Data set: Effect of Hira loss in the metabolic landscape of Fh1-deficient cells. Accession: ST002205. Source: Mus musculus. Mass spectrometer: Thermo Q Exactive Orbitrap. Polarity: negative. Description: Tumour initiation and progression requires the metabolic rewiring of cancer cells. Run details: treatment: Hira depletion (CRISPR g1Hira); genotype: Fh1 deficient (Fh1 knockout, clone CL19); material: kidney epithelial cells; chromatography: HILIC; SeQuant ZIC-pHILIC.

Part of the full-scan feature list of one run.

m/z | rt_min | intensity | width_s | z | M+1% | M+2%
281.979 | 12.49 | 9.8e4 | 10 | - | - | -
236.984 | 12.51 | 2.7e5 | 64 | - | - | -
362.052 | 12.51 | 1.8e5 | 15 | - | - | -
85.004 | 12.51 | 8.1e4 | 8 | - | - | -
194.901 | 12.53 | 2.5e5 | 57 | - | - | -
136.992 | 12.55 | 7.0e5 | 43 | - | - | -
178.885 | 12.55 | 5.1e5 | 62 | - | - | -
425.082 | 12.56 | 6.4e5 | 10 | 1 | 14 | 7
288.132 | 12.56 | 5.2e5 | 9 | 1 | 11 | -
129.033 | 12.56 | 4.0e5 | 6 | - | - | -
523.059 | 12.56 | 8.0e4 | 9 | - | - | -
319.044 | 12.58 | 1.7e5 | 8 | - | - | -
141.003 | 12.58 | 1.1e5 | 59 | - | - | -
140.011 | 12.58 | 7.9e4 | 57 | - | - | -
272.001 | 12.60 | 1.5e5 | 10 | - | - | -
500.974 | 12.62 | 1.7e5 | 20 | - | - | -
137.025 | 12.62 | 9.6e4 | 85 | - | - | -
373.101 | 12.64 | 5.1e5 | 8 | 1 | 16 | -
454.978 | 12.64 | 2.9e5 | 9 | - | - | -
118.999 | 12.64 | 1.3e5 | 12 | - | - | -
356.990 | 12.66 | 6.6e5 | 10 | 1 | 6 | -
149.009 | 12.68 | 1.4e5 | 14 | - | - | -
154.975 | 12.68 | 8.6e4 | 16 | - | - | -
358.949 | 12.68 | 7.9e4 | 9 | - | - | -
219.563 | 12.70 | 5.4e5 | 9 | 2 | 21 | -
440.133 | 12.70 | 5.1e5 | 8 | 1 | 17 | -
603.967 | 12.70 | 3.0e5 | 21 | 1 | 16 | -
527.958 | 12.72 | 3.9e5 | 24 | 1 | 23 | 21
325.001 | 12.72 | 8.9e4 | 9 | - | - | -
282.963 | 12.74 | 2.8e5 | 10 | - | - | -
107.050 | 12.74 | 1.0e5 | 198 | - | - | -
282.954 | 12.76 | 1.1e6 | 9 | - | - | -
205.036 | 12.76 | 1.9e5 | 9 | - | - | -
263.476 | 12.76 | 1.6e5 | 23 | - | - | -
125.900 | 12.76 | 1.6e5 | 22 | - | - | -
284.912 | 12.76 | 1.1e5 | 9 | - | - | -
96.977 | 12.76 | 9.7e4 | 14 | - | - | -
507.994 | 12.78 | 2.4e5 | 21 | - | - | -
166.975 | 12.78 | 8.7e4 | 12 | - | - | -
129.033 | 12.80 | 4.1e5 | 21 | - | - | -
303.084 | 12.80 | 2.9e5 | 8 | - | - | -
742.070 | 12.80 | 1.2e5 | 13 | - | - | -
401.051 | 12.82 | 1.8e5 | 8 | - | - | -
180.982 | 12.84 | 3.2e5 | 21 | - | - | -
158.926 | 12.84 | 1.3e5 | 16 | - | - | -
150.971 | 12.84 | 1.2e5 | 12 | - | - | -
625.948 | 12.84 | 8.1e4 | 26 | - | - | -
213.186 | 12.86 | 8.1e4 | 204 | - | - | -
96.977 | 12.88 | 1.1e5 | 21 | - | - | -
184.959 | 12.89 | 4.8e5 | 11 | - | - | -
163.062 | 12.89 | 1.7e5 | 276 | - | - | -
352.891 | 12.89 | 8.7e4 | 26 | - | - | -
136.992 | 12.91 | 6.5e5 | 22 | - | - | -
198.899 | 12.91 | 8.3e4 | 24 | - | - | -
192.023 | 12.91 | 8.1e4 | 31 | - | - | -
87.009 | 12.93 | 3.6e5 | 12 | - | - | -
402.012 | 12.95 | 2.2e5 | 20 | - | - | -
96.972 | 12.95 | 2.2e5 | 14 | - | - | -
198.894 | 12.95 | 1.7e5 | 44 | - | - | -
333.991 | 12.95 | 9.5e4 | 11 | - | - | -
191.020 | 12.97 | 9.8e5 | 59 | - | - | -
218.013 | 12.97 | 2.3e5 | 7 | - | - | -
354.839 | 12.97 | 1.0e5 | 21 | - | - | -
334.001 | 12.97 | 1.0e5 | 8 | - | - | -
289.068 | 12.99 | 2.1e5 | 8 | - | - | -
387.035 | 12.99 | 1.2e5 | 9 | - | - | -
88.988 | 13.01 | 8.7e5 | 10 | - | - | -
125.900 | 13.01 | 1.1e5 | 16 | - | - | -
186.965 | 13.03 | 1.0e5 | 7 | - | - | -
293.534 | 13.03 | 9.1e4 | 8 | - | - | -
588.076 | 13.05 | 4.5e5 | 9 | 1 | 15 | -
200.987 | 13.05 | 1.5e5 | 55 | - | - | -
198.955 | 13.05 | 8.7e4 | 226 | - | - | -
96.963 | 13.07 | 1.4e5 | 22 | - | - | -
243.018 | 13.07 | 1.2e5 | 8 | - | - | -
611.146 | 13.09 | 8.0e5 | 10 | 1 | 30 | 9
96.009 | 13.09 | 1.2e5 | 272 | - | - | -
196.941 | 13.09 | 8.0e4 | 28 | - | - | -
305.069 | 13.11 | 6.5e5 | 8 | 2 | 22 | -
129.033 | 13.11 | 4.0e5 | 32 | - | - | -
153.067 | 13.11 | 3.5e5 | 12 | - | - | -
292.915 | 13.11 | 1.2e5 | 26 | - | - | -
275.089 | 13.11 | 1.2e5 | 7 | - | - | -
294.863 | 13.11 | 1.0e5 | 24 | - | - | -
234.959 | 13.11 | 9.3e4 | 20 | - | - | -
254.904 | 13.13 | 1.1e6 | 24 | - | - | -
272.915 | 13.13 | 3.1e5 | 23 | - | - | -
194.918 | 13.13 | 2.9e5 | 7 | - | - | -
236.894 | 13.13 | 1.4e5 | 23 | - | - | -
175.937 | 13.13 | 9.1e4 | 20 | - | - | -
314.871 | 13.13 | 7.9e4 | 30 | - | - | -
371.539 | 13.15 | 8.0e5 | 9 | 2 | 30 | -
744.086 | 13.15 | 3.7e5 | 8 | 1 | 24 | -
353.005 | 13.15 | 1.5e5 | 8 | - | - | -
195.927 | 13.17 | 8.0e5 | 9 | - | - | -
176.917 | 13.17 | 7.6e5 | 10 | - | - | -
216.910 | 13.17 | 3.5e5 | 7 | - | - | -
308.049 | 13.17 | 2.0e5 | 8 | - | - | -
97.960 | 13.17 | 1.8e5 | 14 | - | - | -
266.741 | 13.17 | 1.7e5 | 240 | - | - | -
118.942 | 13.17 | 1.4e5 | 8 | - | - | -
334.871 | 13.17 | 1.2e5 | 20 | - | - | -
216.919 | 13.19 | 2.0e5 | 10 | - | - | -
261.073 | 13.21 | 9.5e5 | 9 | 1 | 9 | -
176.927 | 13.21 | 7.1e5 | 9 | - | - | -
314.896 | 13.21 | 1.8e5 | 12 | - | - | -
266.901 | 13.21 | 1.7e5 | 9 | - | - | -
103.040 | 13.21 | 9.7e4 | 274 | - | - | -
198.928 | 13.21 | 8.1e4 | 10 | - | - | -
196.886 | 13.22 | 6.3e5 | 22 | - | - | -
98.967 | 13.22 | 1.9e5 | 92 | - | - | -
223.134 | 13.22 | 8.0e4 | 74 | - | - | -
93.035 | 13.24 | 9.7e5 | 6 | - | - | -
129.092 | 13.24 | 8.2e5 | 7 | - | - | -
252.915 | 13.24 | 2.1e5 | 47 | - | - | -
332.882 | 13.24 | 1.0e5 | 21 | - | - | -
229.047 | 13.24 | 9.2e4 | 8 | - | - | -
350.892 | 13.24 | 8.6e4 | 28 | - | - | -
197.886 | 13.24 | 8.3e4 | 19 | - | - | -
85.029 | 13.26 | 4.1e5 | 158 | - | - | -
247.058 | 13.26 | 3.6e5 | 7 | - | - | -
125.900 | 13.26 | 1.3e5 | 20 | - | - | -
352.959 | 13.28 | 9.0e4 | 8 | - | - | -
282.954 | 13.30 | 6.2e5 | 40 | - | - | -
87.009 | 13.30 | 4.0e5 | 47 | - | - | -
512.824 | 13.30 | 1.6e5 | 36 | - | - | -
504.013 | 13.30 | 9.4e4 | 40 | - | - | -
244.998 | 13.32 | 2.3e5 | 9 | - | - | -
236.975 | 13.32 | 1.2e5 | 27 | - | - | -
534.806 | 13.32 | 8.5e4 | 26 | - | - | -
264.743 | 13.32 | 8.0e4 | 96 | - | - | -
154.966 | 13.34 | 1.1e6 | 14 | - | - | -
129.092 | 13.34 | 8.2e5 | 16 | - | - | -
168.981 | 13.36 | 1.2e5 | 13 | - | - | -
314.906 | 13.38 | 3.3e5 | 99 | - | - | -
412.883 | 13.38 | 2.6e5 | 44 | - | - | -
114.056 | 13.38 | 8.7e4 | 270 | - | - | -
96.971 | 13.40 | 2.0e5 | 15 | - | - | -
510.861 | 13.40 | 8.0e4 | 16 | - | - | -
390.902 | 13.42 | 1.1e5 | 28 | - | - | -
434.865 | 13.42 | 8.2e4 | 99 | - | - | -
125.900 | 13.44 | 1.3e5 | 8 | - | - | -
292.924 | 13.46 | 1.0e6 | 50 | - | - | -
290.968 | 13.48 | 1.2e5 | 11 | - | - | -
388.935 | 13.48 | 8.5e4 | 7 | - | - | -
184.977 | 13.50 | 8.4e4 | 11 | - | - | -
334.880 | 13.54 | 7.9e5 | 69 | - | - | -
414.847 | 13.54 | 1.4e5 | 36 | - | - | -
604.072 | 13.54 | 1.3e5 | 8 | - | - | -
442.018 | 13.56 | 1.8e5 | 27 | - | - | -
343.068 | 13.56 | 1.5e5 | 44 | - | - | -
125.900 | 13.56 | 9.5e4 | 6 | - | - | -
129.092 | 13.58 | 8.1e5 | 13 | - | - | -
484.967 | 13.58 | 8.1e4 | 28 | - | - | -
129.033 | 13.60 | 3.5e5 | 8 | - | - | -
175.025 | 13.60 | 1.1e5 | 22 | - | - | -
195.992 | 13.61 | 9.5e4 | 37 | - | - | -
356.862 | 13.61 | 8.2e4 | 42 | - | - | -
103.999 | 13.63 | 4.9e5 | 172 | - | - | -
352.891 | 13.63 | 1.5e5 | 40 | - | - | -
219.167 | 13.63 | 8.3e4 | 15 | - | - | -
483.966 | 13.65 | 2.4e5 | 27 | - | - | -
282.963 | 13.65 | 1.1e5 | 48 | - | - | -
129.033 | 13.67 | 3.8e5 | 183 | - | - | -
125.900 | 13.67 | 1.2e5 | 6 | - | - | -
504.931 | 13.67 | 8.1e4 | 34 | - | - | -
172.001 | 13.71 | 9.9e4 | 181 | - | - | -
454.840 | 13.71 | 8.6e4 | 33 | - | - | -
394.847 | 13.73 | 2.4e5 | 73 | - | - | -
189.004 | 13.73 | 1.2e5 | 18 | - | - | -
236.984 | 13.75 | 2.3e5 | 73 | - | - | -
234.969 | 13.75 | 8.0e4 | 70 | - | - | -
263.041 | 13.77 | 1.1e5 | 15 | - | - | -
93.035 | 13.81 | 1.1e6 | 18 | - | - | -
116.983 | 13.81 | 1.5e5 | 49 | - | - | -
406.035 | 13.81 | 1.1e5 | 97 | - | - | -
184.986 | 13.83 | 7.7e5 | 77 | 1 | 5 | -
136.992 | 13.83 | 6.1e5 | 55 | - | - | -
363.126 | 13.83 | 1.2e5 | 70 | - | - | -
125.900 | 13.87 | 1.1e5 | 14 | - | - | -
230.530 | 13.89 | 6.2e5 | 8 | - | - | -
462.068 | 13.89 | 2.9e5 | 11 | 1 | 15 | -
159.114 | 13.89 | 8.7e4 | 12 | - | - | -
93.019 | 13.89 | 7.8e4 | 82 | - | - | -
520.067 | 13.91 | 1.7e5 | 7 | - | - | -
444.071 | 13.91 | 8.6e4 | 8 | - | - | -
210.541 | 13.93 | 6.6e5 | 8 | 2 | 17 | -
205.036 | 13.93 | 1.2e5 | 26 | - | - | -
542.048 | 13.93 | 1.1e5 | 7 | - | - | -
173.009 | 13.99 | 2.1e5 | 25 | - | - | -
78.959 | 14.00 | 9.5e5 | 14 | - | - | -
197.895 | 14.00 | 6.6e5 | 48 | 1 | 15 | -
178.885 | 14.00 | 5.9e5 | 48 | - | - | -
194.901 | 14.02 | 3.1e5 | 47 | - | - | -
198.894 | 14.02 | 1.6e5 | 48 | - | - | -
248.024 | 14.06 | 1.1e5 | 13 | - | - | -
481.978 | 14.08 | 1.9e5 | 51 | 1 | 14 | -
202.943 | 14.08 | 1.1e5 | 42 | - | - | -
147.030 | 14.10 | 7.5e5 | 12 | 1 | 7 | -
98.967 | 14.10 | 1.5e5 | 9 | - | - | -
354.839 | 14.12 | 1.6e5 | 77 | 1 | 20 | -
155.108 | 14.12 | 9.3e4 | 274 | - | - | -
144.759 | 14.14 | 1.3e5 | 9 | - | - | -
314.962 | 14.18 | 1.2e5 | 64 | - | - | -
125.900 | 14.18 | 9.5e4 | 27 | - | - | -
219.171 | 14.20 | 2.0e5 | 8 | - | - | -
78.959 | 14.22 | 8.9e5 | 41 | - | - | -
98.967 | 14.24 | 1.8e5 | 8 | - | - | -
236.903 | 14.32 | 4.2e5 | 77 | - | - | -
219.186 | 14.36 | 8.2e4 | 39 | - | - | -
428.017 | 14.38 | 8.0e4 | 63 | - | - | -
374.847 | 14.39 | 1.5e5 | 37 | - | - | -
275.873 | 14.41 | 2.3e5 | 43 | - | - | -
98.967 | 14.41 | 1.6e5 | 8 | - | - | -
348.903 | 14.41 | 1.4e5 | 37 | - | - | -
315.880 | 14.43 | 1.2e5 | 23 | - | - | -
196.905 | 14.43 | 1.0e5 | 30 | - | - | -
133.087 | 14.43 | 8.8e4 | 272 | - | - | -
392.858 | 14.45 | 1.3e5 | 61 | - | - | -
296.870 | 14.45 | 1.2e5 | 41 | - | - | -
352.850 | 14.47 | 3.0e5 | 41 | - | - | -
350.902 | 14.47 | 8.1e4 | 23 | - | - | -
314.881 | 14.51 | 8.9e5 | 62 | - | - | -
332.891 | 14.51 | 1.3e5 | 39 | - | - | -
272.924 | 14.51 | 1.2e5 | 22 | - | - | -
256.911 | 14.51 | 9.0e4 | 61 | - | - | -
226.030 | 14.53 | 5.0e5 | 8 | 2 | 14 | -
453.068 | 14.53 | 3.4e5 | 9 | 1 | 18 | -
255.913 | 14.53 | 1.0e5 | 77 | - | - | -
178.894 | 14.53 | 8.8e4 | 42 | - | - | -
176.896 | 14.55 | 1.1e5 | 57 | - | - | -
125.900 | 14.55 | 9.3e4 | 19 | - | - | -
174.989 | 14.57 | 2.6e5 | 8 | - | - | -
273.884 | 14.57 | 1.4e5 | 104 | - | - | -
270.926 | 14.57 | 1.4e5 | 33 | - | - | -
121.030 | 14.59 | 8.0e5 | 192 | - | - | -
118.918 | 14.61 | 1.3e5 | 70 | - | - | -
336.888 | 14.61 | 1.2e5 | 59 | - | - | -
93.035 | 14.63 | 1.0e6 | 8 | - | - | -
87.009 | 14.63 | 4.4e5 | 67 | - | - | -
365.067 | 14.65 | 1.3e5 | 8 | - | - | -
172.026 | 14.67 | 1.3e5 | 125 | - | - | -
438.083 | 14.67 | 8.7e4 | 14 | - | - | -
265.058 | 14.69 | 1.3e5 | 15 | - | - | -
319.064 | 14.69 | 1.1e5 | 12 | - | - | -
243.076 | 14.69 | 1.0e5 | 12 | - | - | -
125.900 | 14.69 | 8.6e4 | 11 | - | - | -
351.051 | 14.71 | 2.0e5 | 8 | - | - | -
235.954 | 14.71 | 9.5e4 | 9 | - | - | -
225.008 | 14.75 | 3.5e5 | 9 | - | - | -
85.029 | 14.75 | 3.1e5 | 83 | - | - | -
93.035 | 14.77 | 1.0e6 | 6 | - | - | -
521.985 | 14.77 | 1.2e5 | 68 | - | - | -
358.902 | 14.78 | 5.3e5 | 13 | - | - | -
234.992 | 14.80 | 1.1e6 | 8 | 1 | 8 | -
102.986 | 14.80 | 3.0e5 | 9 | - | - | -
195.906 | 14.82 | 6.9e5 | 125 | - | - | -
209.009 | 14.82 | 2.1e5 | 11 | - | - | -
219.187 | 14.82 | 8.9e4 | 28 | - | - | -
338.989 | 14.84 | 2.6e5 | 77 | - | - | -
125.900 | 14.84 | 1.0e5 | 14 | - | - | -
93.035 | 14.86 | 1.1e6 | 35 | - | - | -
129.092 | 14.86 | 8.5e5 | 66 | - | - | -
80.917 | 14.86 | 3.1e5 | 55 | - | - | -
272.884 | 14.94 | 6.2e5 | 129 | - | - | -
111.009 | 14.94 | 5.4e5 | 42 | - | - | -
350.862 | 14.94 | 9.3e4 | 70 | - | - | -
99.045 | 14.96 | 8.9e4 | 247 | - | - | -
320.063 | 14.96 | 8.7e4 | 9 | - | - | -
131.083 | 15.02 | 6.2e5 | 13 | - | - | -
271.082 | 15.02 | 2.4e5 | 14 | - | - | -
156.078 | 15.02 | 9.2e4 | 14 | - | - | -
293.064 | 15.04 | 1.6e5 | 14 | - | - | -
235.954 | 15.04 | 1.6e5 | 9 | - | - | -
174.102 | 15.04 | 1.1e5 | 12 | - | - | -
125.900 | 15.04 | 1.0e5 | 12 | - | - | -
391.041 | 15.04 | 9.0e4 | 14 | - | - | -
296.114 | 15.04 | 9.0e4 | 105 | - | - | -
87.009 | 15.06 | 3.8e5 | 20 | - | - | -
195.087 | 15.06 | 1.4e5 | 14 | - | - | -
111.009 | 15.08 | 6.0e5 | 22 | 1 | 6 | -
435.046 | 15.08 | 8.7e4 | 8 | - | - | -
219.165 | 15.10 | 8.0e4 | 22 | - | - | -
461.161 | 15.14 | 9.0e4 | 177 | - | - | -
210.992 | 15.16 | 2.7e5 | 9 | - | - | -
114.933 | 15.17 | 3.2e5 | 8 | - | - | -
143.916 | 15.19 | 1.4e5 | 150 | - | - | -
312.892 | 15.27 | 7.5e5 | 94 | - | - | -
96.960 | 15.27 | 5.8e5 | 29 | - | - | -
194.902 | 15.27 | 1.3e5 | 16 | - | - | -
126.905 | 15.27 | 8.9e4 | 165 | - | - | -
196.903 | 15.29 | 1.8e5 | 123 | - | - | -
125.900 | 15.29 | 8.6e4 | 15 | - | - | -
374.847 | 15.29 | 7.9e4 | 37 | - | - | -
129.092 | 15.31 | 8.0e5 | 64 | - | - | -
80.965 | 15.31 | 2.9e5 | 63 | - | - | -
270.926 | 15.33 | 1.2e5 | 37 | - | - | -
87.009 | 15.35 | 3.8e5 | 6 | - | - | -
152.987 | 15.37 | 1.4e5 | 18 | - | - | -
111.009 | 15.39 | 5.0e5 | 5 | - | - | -
235.914 | 15.39 | 1.0e5 | 64 | - | - | -
352.850 | 15.41 | 1.8e5 | 39 | - | - | -
390.869 | 15.41 | 1.7e5 | 95 | - | - | -
408.880 | 15.41 | 1.6e5 | 66 | - | - | -
348.903 | 15.41 | 8.7e4 | 33 | - | - | -
93.035 | 15.43 | 1.0e6 | 5 | - | - | -
234.914 | 15.43 | 9.0e5 | 102 | - | - | -
254.982 | 15.43 | 1.8e5 | 8 | - | - | -
313.891 | 15.43 | 1.2e5 | 91 | - | - | -
80.917 | 15.45 | 4.5e5 | 36 | - | - | -
294.994 | 15.45 | 1.2e5 | 84 | - | - | -
82.030 | 15.45 | 8.0e4 | 204 | - | - | -
136.992 | 15.47 | 5.9e5 | 125 | - | - | -
98.967 | 15.47 | 1.8e5 | 140 | - | - | -
254.921 | 15.47 | 1.2e5 | 64 | - | - | -
175.947 | 15.47 | 1.1e5 | 108 | - | - | -
125.900 | 15.47 | 8.7e4 | 8 | - | - | -
294.881 | 15.47 | 8.7e4 | 94 | - | - | -
93.035 | 15.49 | 9.7e5 | 4 | - | - | -
192.912 | 15.49 | 2.3e5 | 123 | - | - | -
331.902 | 15.49 | 1.1e5 | 76 | - | - | -
426.891 | 15.49 | 1.1e5 | 52 | - | - | -
85.029 | 15.51 | 2.9e5 | 46 | - | - | -
93.035 | 15.55 | 9.7e5 | 9 | - | - | -
80.917 | 15.55 | 4.3e5 | 6 | - | - | -
282.099 | 15.55 | 1.0e5 | 125 | - | - | -
348.913 | 15.57 | 2.8e5 | 77 | - | - | -
390.951 | 15.57 | 1.2e5 | 86 | - | - | -
286.014 | 15.57 | 1.0e5 | 77 | - | - | -
222.992 | 15.58 | 8.9e4 | 8 | - | - | -
312.973 | 15.62 | 2.2e5 | 90 | - | - | -
125.900 | 15.62 | 8.2e4 | 20 | - | - | -
156.949 | 15.62 | 8.2e4 | 201 | - | - | -
330.902 | 15.64 | 6.7e5 | 95 | - | - | -
80.917 | 15.64 | 4.3e5 | 5 | - | - | -
87.009 | 15.64 | 4.1e5 | 39 | - | - | -
117.929 | 15.64 | 1.7e5 | 105 | - | - | -
201.041 | 15.64 | 8.7e4 | 121 | - | - | -
254.883 | 15.66 | 6.4e5 | 102 | - | - | -
252.885 | 15.66 | 6.1e5 | 102 | - | - | -
111.009 | 15.66 | 6.0e5 | 16 | - | - | -
265.149 | 15.66 | 2.3e5 | 177 | 1 | 17 | -
253.924 | 15.66 | 1.8e5 | 95 | - | - | -
172.993 | 15.66 | 1.4e5 | 179 | - | - | -
170.082 | 15.66 | 1.3e5 | 122 | - | - | -
270.935 | 15.66 | 8.2e4 | 78 | - | - | -
240.088 | 15.68 | 1.1e5 | 121 | - | - | -
75.009 | 15.70 | 4.4e5 | 204 | - | - | -
115.040 | 15.70 | 3.2e5 | 271 | - | - | -
93.035 | 15.72 | 1.1e6 | 21 | - | - | -
141.003 | 15.72 | 1.6e5 | 171 | - | - | -
254.982 | 15.72 | 1.4e5 | 9 | - | - | -
111.009 | 15.74 | 6.0e5 | 18 | - | - | -
332.860 | 15.74 | 2.2e5 | 83 | - | - | -
330.862 | 15.74 | 1.6e5 | 82 | - | - | -
255.882 | 15.80 | 7.9e4 | 48 | - | - | -
143.035 | 15.82 | 3.2e5 | 159 | - | - | -
140.036 | 15.82 | 1.4e5 | 277 | - | - | -
140.072 | 15.90 | 8.0e5 | 115 | - | - | -
80.917 | 15.92 | 4.8e5 | 21 | - | - | -
78.919 | 15.94 | 4.4e5 | 85 | - | - | -
215.057 | 15.96 | 3.0e5 | 131 | - | - | -
155.002 | 15.96 | 1.1e5 | 103 | - | - | -
253.884 | 15.96 | 7.8e4 | 59 | - | - | -
229.072 | 15.98 | 1.6e5 | 137 | - | - | -
184.062 | 16.01 | 3.8e5 | 114 | 1 | 12 | -
195.051 | 16.01 | 1.1e5 | 120 | - | - | -
125.900 | 16.03 | 9.2e4 | 11 | - | - | -
219.187 | 16.05 | 8.6e4 | 22 | - | - | -
260.874 | 16.07 | 8.2e4 | 11 | - | - | -
78.919 | 16.09 | 4.2e5 | 12 | - | - | -
80.917 | 16.11 | 5.2e5 | 8 | - | - | -
111.009 | 16.17 | 5.2e5 | 14 | 1 | 7 | -
93.035 | 16.19 | 1.0e6 | 14 | - | - | -
165.020 | 16.19 | 4.9e5 | 205 | - | - | -
189.041 | 16.19 | 1.3e5 | 130 | - | - | -
241.072 | 16.19 | 1.2e5 | 138 | - | - | -
239.093 | 16.19 | 8.4e4 | 157 | - | - | -
219.186 | 16.19 | 8.4e4 | 11 | - | - | -
158.926 | 16.21 | 2.7e5 | 12 | - | - | -
340.841 | 16.21 | 1.5e5 | 13 | - | - | -
87.009 | 16.23 | 3.8e5 | 33 | - | - | -
80.965 | 16.25 | 2.4e5 | 25 | - | - | -
85.029 | 16.27 | 2.8e5 | 16 | - | - | -
235.954 | 16.29 | 3.9e5 | 24 | - | - | -
173.046 | 16.29 | 2.8e5 | 147 | - | - | -
187.061 | 16.31 | 2.2e5 | 101 | - | - | -
313.932 | 16.31 | 1.8e5 | 18 | - | - | -
201.077 | 16.31 | 1.7e5 | 72 | - | - | -
140.920 | 16.31 | 1.6e5 | 73 | - | - | -
243.088 | 16.31 | 1.4e5 | 122 | - | - | -
238.109 | 16.33 | 4.7e5 | 261 | - | - | -
78.919 | 16.33 | 3.5e5 | 21 | - | - | -
159.066 | 16.33 | 2.1e5 | 254 | - | - | -
199.061 | 16.33 | 2.0e5 | 267 | - | - | -
185.046 | 16.33 | 1.5e5 | 135 | - | - | -
93.001 | 16.33 | 9.5e4 | 267 | - | - | -
219.186 | 16.33 | 8.1e4 | 22 | - | - | -
100.986 | 16.35 | 7.2e5 | 38 | - | - | -
156.067 | 16.35 | 1.6e5 | 249 | - | - | -
